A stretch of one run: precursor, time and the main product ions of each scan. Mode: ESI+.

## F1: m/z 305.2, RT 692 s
212.2=999|213.2=612|305.2=490|91.1=374|92.1=367|230.1=335|287.1=322|302.1=284|283.2=168

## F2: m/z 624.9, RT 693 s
227.0=999|159.0=427|266.0=305|216.9=295|284.9=253|546.9=250|421.2=232|135.0=219|352.9=219|204.4=215|367.9=208|215.0=201|398.9=201|151.0=198|348.9=198|493.3=194|622.0=184|609.4=177

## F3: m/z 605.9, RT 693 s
201.0=999|266.0=669|159.0=591|603.5=261|603.4=222|605.7=219|489.9=212|216.9=209|227.0=209|336.9=193|133.0=183|467.9=183|268.0=180|237.0=176|310.9=166|217.1=163|282.3=160|474.2=157

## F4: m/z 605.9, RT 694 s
201.0=999|266.0=461|227.0=330|198.0=313|336.9=261|130.0=212|269.0=190|568.9=185|603.5=183|398.9=180|421.2=153|243.9=150|603.4=148|422.9=145|536.8=145|123.0=143|334.0=141|337.9=141

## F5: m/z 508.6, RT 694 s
508.6=999|159.0=205|366.9=173|162.9=162|291.2=152|303.2=139|398.4=132|227.0=127|313.9=127|505.3=127|270.3=121|506.6=118|347.9=116|238.0=112|325.2=107|397.3=107|508.4=107|237.0=105

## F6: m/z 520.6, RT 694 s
520.6=999|518.6=240|387.2=200|322.9=194|227.0=182|381.3=182|266.0=179|317.9=173|265.1=170|178.0=158|201.0=158|206.9=158|479.3=158|238.1=152|243.0=149|348.1=146|517.4=146|162.9=143

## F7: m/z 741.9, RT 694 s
227.0=999|266.0=772|336.9=616|404.9=377|201.0=354|582.9=338|381.3=287|523.8=214|603.8=204|641.2=204|362.9=201|271.0=198|294.9=198|379.9=198|159.0=195|447.9=195|504.9=188|672.5=185

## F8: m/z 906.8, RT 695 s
430.9=999|227.0=942|498.9=527|362.9=488|431.9=305|499.9=201|566.9=201|634.9=193|294.9=177|266.0=138|699.8=128|749.8=126|269.0=120|223.1=114|231.9=110|216.9=108|159.0=106|494.6=106

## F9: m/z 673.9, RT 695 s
227.0=999|201.0=605|130.0=391|266.0=391|336.9=359|369.9=255|671.4=217|287.0=211|228.0=205|671.6=192|648.8=176|554.9=173|673.6=170|472.9=167|664.8=167|404.9=158|269.0=151|337.9=151

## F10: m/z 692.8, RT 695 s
227.0=999|216.9=475|420.9=389|266.0=362|294.9=344|352.9=313|362.9=307|201.0=296|309.3=251|427.2=248|692.5=248|135.0=238|135.1=238|70.1=227|159.0=214|400.9=214|162.0=207|420.9=207

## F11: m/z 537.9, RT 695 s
201.0=999|227.0=310|130.0=289|247.1=248|282.3=233|336.9=206|537.6=206|228.0=189|269.3=186|181.1=183|266.2=183|198.0=171|300.3=171|266.0=168|500.8=168|159.0=165|517.2=165|255.3=162

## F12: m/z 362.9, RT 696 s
159.0=999|363.2=460|91.0=173|307.1=167|363.2=164|235.2=158|242.1=149|229.0=147|227.0=144|73.9=135|230.1=129|213.1=126|303.2=123|221.0=120|289.1=120|360.2=117|363.3=108|305.2=100

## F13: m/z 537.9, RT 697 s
201.0=999|130.0=656|198.0=567|537.6=428|227.0=372|159.0=296|334.1=267|199.2=254|282.3=254|479.3=250|492.9=237|283.3=233|294.9=229|266.0=220|135.0=216|133.0=212|237.1=212|279.2=212

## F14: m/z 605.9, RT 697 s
201.0=999|227.0=950|266.0=941|267.0=336|268.9=328|198.0=266|233.1=246|434.9=242|336.9=229|230.9=217|603.4=217|514.9=209|283.0=205|240.0=201|353.3=197|598.9=197|265.0=192|356.9=192

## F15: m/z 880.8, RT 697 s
227.0=999|430.9=880|608.9=595|744.9=535|202.1=518|673.9=494|472.9=470|741.9=434|609.9=416|498.9=387|242.9=380|336.9=380|678.9=380|121.0=375|217.1=363|469.9=363|544.6=333|836.7=333

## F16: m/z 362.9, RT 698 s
159.0=999|363.2=369|227.0=350|204.1=246|91.0=211|230.1=183|242.1=180|259.1=173|329.2=135|195.1=129|215.0=129|161.1=113|319.1=95|241.9=88|346.2=88|159.0=50

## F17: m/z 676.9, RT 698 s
404.9=999|336.9=949|201.0=556|266.0=556|401.9=439|362.9=434|472.9=425|227.0=357|498.9=348|270.0=335|232.9=312|268.9=307|271.0=298|226.8=276|294.9=276|174.1=271|151.1=267|242.9=267

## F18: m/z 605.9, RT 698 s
227.0=999|201.0=886|266.0=672|336.9=390|159.0=376|604.3=362|130.0=345|198.0=341|269.0=334|107.0=204|239.1=200|565.0=197|556.8=193|466.9=183|267.0=179|221.2=172|314.9=172|368.2=172

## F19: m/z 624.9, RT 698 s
227.0=999|216.9=525|624.6=390|366.9=368|159.0=361|266.0=321|229.0=215|352.9=215|362.9=215|588.8=215|502.9=211|201.0=208|282.3=200|520.6=197|622.4=197|251.0=193|135.0=186|267.0=186

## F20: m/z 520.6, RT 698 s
520.6=999|518.6=284|159.0=242|454.2=217|263.1=203|336.9=200|130.0=193|298.9=189|366.9=189|492.8=179|218.9=172|269.1=168|315.2=168|520.3=165|235.1=158|518.4=154|419.2=151|165.1=144

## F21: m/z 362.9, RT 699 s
159.0=999|227.0=294|363.3=251|91.0=184|186.1=178|161.0=176|279.2=165|230.1=146|160.0=143|321.2=138|85.9=127|218.1=127|345.2=127|360.4=116|160.8=108|130.2=105|240.1=103|218.0=97

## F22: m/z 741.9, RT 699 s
336.9=999|227.0=893|201.0=553|266.0=433|334.0=371|362.9=309|404.9=261|472.9=251|366.9=247|401.9=244|469.9=244|228.0=230|573.2=209|181.1=199|330.9=199|554.8=199|337.9=196|707.9=192

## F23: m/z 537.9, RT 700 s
201.0=999|130.0=719|159.0=601|266.0=391|254.3=290|255.3=233|150.1=226|537.6=223|535.3=219|488.8=209|225.1=203|504.9=203|198.0=196|310.9=192|227.0=189|300.9=182|489.8=169|269.0=162

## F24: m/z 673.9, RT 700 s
201.0=999|336.9=816|227.0=736|159.0=557|266.0=553|362.9=412|150.1=297|269.0=255|294.9=252|130.0=248|253.1=240|401.9=233|404.9=229|673.6=225|172.1=217|228.0=217|441.2=206|301.2=202

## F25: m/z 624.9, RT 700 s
227.0=999|159.0=487|216.9=457|311.3=448|162.9=320|624.6=320|208.0=303|229.0=299|273.2=299|133.0=290|266.0=278|217.0=265|559.5=260|218.9=248|622.0=230|201.0=226|239.0=226|362.9=226

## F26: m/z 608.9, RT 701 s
201.0=999|336.9=517|271.0=454|227.0=394|230.9=290|159.0=252|135.0=235|266.0=214|202.0=207|131.0=187|231.0=161|242.9=159|273.0=159|67.4=154|584.4=154|108.0=151|472.9=149|123.0=146

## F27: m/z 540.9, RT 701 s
201.0=999|492.5=414|135.0=337|131.0=255|159.0=205|203.1=198|162.9=195|271.1=195|198.0=191|150.1=188|201.0=184|266.0=184|499.3=184|133.0=181|245.0=181|512.9=181|109.1=177|534.9=177

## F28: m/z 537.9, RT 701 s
201.0=999|266.0=567|198.0=421|130.0=365|227.0=332|537.6=317|159.0=306|535.3=239|131.0=227|211.1=224|280.3=216|277.2=209|284.3=209|175.0=194|441.2=183|495.3=183|535.6=183|230.9=175

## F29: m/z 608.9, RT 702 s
336.9=999|227.0=839|201.0=825|266.0=590|404.9=480|202.0=359|363.0=231|242.9=224|383.2=217|402.9=217|217.1=213|335.0=210|337.9=210|406.9=210|159.0=203|160.0=199|541.3=192|446.9=188

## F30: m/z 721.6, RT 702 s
227.0=999|721.6=672|159.0=630|718.8=557|311.9=533|294.9=520|472.9=515|430.9=406|242.9=388|719.5=388|431.0=375|404.9=369|242.9=351|381.9=345|681.5=345|228.0=339|396.9=339|559.8=333

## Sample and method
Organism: Homo sapiens
Instrument: maXis
Preparation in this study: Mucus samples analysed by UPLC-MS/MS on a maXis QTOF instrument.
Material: sinus mucus
Study: CF sinusitis samples
